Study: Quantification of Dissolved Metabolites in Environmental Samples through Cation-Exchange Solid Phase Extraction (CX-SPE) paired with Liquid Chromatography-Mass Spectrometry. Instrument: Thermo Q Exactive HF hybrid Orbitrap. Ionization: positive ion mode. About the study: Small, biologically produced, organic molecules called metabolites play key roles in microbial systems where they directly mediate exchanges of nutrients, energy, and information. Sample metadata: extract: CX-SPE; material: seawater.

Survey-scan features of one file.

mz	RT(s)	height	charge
475.297	365	4.1e4	-
211.294	365	4.1e4	-
226.108	365	4.0e4	-
141.197	365	4.0e4	-
216.095	365	3.8e4	-
149.060	365	3.5e4	-
91.042	365	3.2e4	-
434.039	365	2.8e4	-
283.166	365	2.8e4	-
340.348	365	2.7e4	-
310.311	365	2.4e4	-
371.229	365	2.2e4	-
318.301	365	2.1e4	-
183.102	365	1.9e4	-
380.174	366	7.2e4	-
78.035	366	5.8e4	-
96.077	366	5.0e4	-
158.081	366	5.0e4	-
320.058	366	4.6e4	-
244.118	366	3.7e4	-
178.078	366	3.6e4	-
500.922	366	3.6e4	-
247.166	366	3.5e4	-
229.199	366	3.3e4	-
141.641	366	3.1e4	-
504.984	366	3.0e4	-
331.202	366	3.0e4	-
444.168	366	2.7e4	-
241.004	366	2.4e4	-
447.877	366	2.2e4	-
154.086	367	3.9e4	-
251.985	367	3.8e4	-
506.206	367	3.7e4	-
217.107	367	3.1e4	-
180.160	367	3.1e4	-
256.264	367	2.8e4	-
289.176	367	2.4e4	-
220.133	368	3.3e4	-
212.165	368	2.6e4	-
113.060	368	2.6e4	-
179.064	368	2.5e4	-
111.081	368	1.9e4	-
126.092	369	7.7e4	-
505.221	369	7.6e4	-
227.249	369	4.8e4	-
382.201	369	3.5e4	-
370.186	369	3.5e4	-
246.134	369	3.5e4	-
182.081	369	3.2e4	-
273.147	369	3.1e4	-
169.097	369	2.8e4	-
158.118	369	2.7e4	-
121.029	369	2.4e4	-
202.108	369	2.3e4	-
89.060	369	2.0e4	-
218.211	369	1.5e4	-
155.082	370	4.6e4	-
137.071	370	2.8e4	-
226.122	370	2.7e4	-
207.124	370	2.4e4	-
105.034	370	2.3e4	-
65.027	371	5.9e4	-
284.197	371	4.3e4	-
429.279	371	3.5e4	-
163.050	371	3.3e4	-
457.069	371	3.3e4	-
163.056	371	3.2e4	-
135.044	371	1.5e4	-
722.510	372	3.1e4	-
151.091	372	3.1e4	-
153.066	372	3.1e4	-
298.176	372	3.0e4	-
403.234	372	2.8e4	-
354.337	372	2.8e4	-
178.058	372	2.7e4	-
143.118	372	2.7e4	-
179.118	372	2.6e4	-
540.535	372	2.3e4	-
297.192	372	2.2e4	-
328.202	372	2.2e4	-
210.185	372	2.1e4	-
113.079	372	1.9e4	-
245.981	373	7.4e4	-
222.113	373	4.2e4	-
435.087	373	3.0e4	-
132.066	373	3.0e4	-
268.155	373	2.9e4	-
668.157	373	2.3e4	-
211.108	373	2.1e4	-
220.170	373	2.1e4	-
209.013	373	1.8e4	-
93.034	374	2.4e4	-
372.961	374	2.4e4	-
245.096	374	2.1e4	-
370.234	374	2.0e4	-
512.504	374	1.5e4	-
134.071	375	2.9e4	-
341.104	376	3.3e4	-
84.081	376	3.3e4	-
98.097	376	2.6e4	-
136.076	376	2.5e4	-
108.081	376	2.1e4	-
97.051	376	2.0e4	-
255.207	376	1.5e4	-
182.190	376	1.3e4	-
96.056	377	6.1e4	-
112.062	377	5.0e4	-
124.040	377	2.5e4	-
198.186	377	2.3e4	-
117.103	377	2.2e4	-
132.056	377	1.9e4	-
410.374	377	1.7e4	-
224.100	378	2.5e4	-
106.066	378	2.5e4	-
98.061	378	2.3e4	-
140.959	378	2.2e4	-
308.197	378	1.8e4	-
140.107	378	1.8e4	-
388.254	378	1.7e4	-
399.972	378	1.7e4	-
134.097	379	2.4e4	-
86.097	379	2.3e4	-
108.045	379	1.9e4	-
190.097	379	1.5e4	-
125.091	379	6.7e4	-
123.056	379	5.1e4	-
167.093	379	2.7e4	-
137.107	379	2.5e4	-
244.264	379	1.9e4	-
352.047	379	1.9e4	-
484.058	379	1.9e4	-
204.124	379	1.6e4	-
431.385	380	2.4e4	-
115.123	380	1.9e4	-
398.125	381	3.2e4	-
164.107	381	2.2e4	-
108.056	381	2.0e4	-
136.971	381	1.6e4	-
188.032	382	2.6e4	-
101.080	382	1.5e4	-
146.118	382	1.4e4	-
148.039	383	2.5e4	-
178.986	383	2.1e4	-
153.077	383	2.1e4	-
216.124	383	1.6e4	-
166.050	384	4.4e4	-
151.033	384	2.5e4	-
121.076	384	1.7e4	-
392.192	384	1.7e4	-
180.113	384	1.6e4	-
100.087	384	1.6e4	-
141.114	384	1.6e4	-
282.030	385	4.9e4	-
148.112	385	2.3e4	-
590.064	385	1.9e4	-
218.211	385	1.8e4	-
91.095	386	3.3e4	-
167.118	386	2.2e4	-
145.097	386	1.8e4	-
198.149	387	3.3e4	-
177.114	387	1.7e4	-
158.097	388	2.3e4	-
102.067	388	2.1e4	-
141.102	388	1.7e4	-
185.129	388	1.7e4	-
394.190	389	4.0e4	-
475.297	389	2.0e4	-
94.053	389	1.6e4	-
406.189	389	1.5e4	-
294.033	390	3.9e4	-
251.223	390	2.4e4	-
135.044	390	2.0e4	-
153.066	390	1.6e4	-
324.077	390	1.5e4	-
310.045	391	7.2e4	-
185.165	391	3.0e4	-
294.134	391	2.2e4	-
335.159	391	1.6e4	-
222.149	391	1.6e4	-
550.709	392	3.4e4	-
657.255	392	2.2e4	-
207.124	392	1.9e4	-
312.041	392	1.9e4	-
430.020	392	1.8e4	-
477.226	392	1.7e4	-
344.228	392	1.6e4	-
370.186	392	1.5e4	-
336.148	393	5.3e4	-
475.144	393	2.5e4	-
318.301	393	1.8e4	-
192.123	393	1.8e4	-
318.155	393	1.7e4	-
220.169	393	1.7e4	-
80.948	394	5.0e4	-
132.056	394	1.6e4	-
292.036	395	8.4e4	-
132.066	395	4.2e4	-
252.049	395	3.5e4	-
126.078	395	3.3e4	-
467.147	395	2.5e4	-
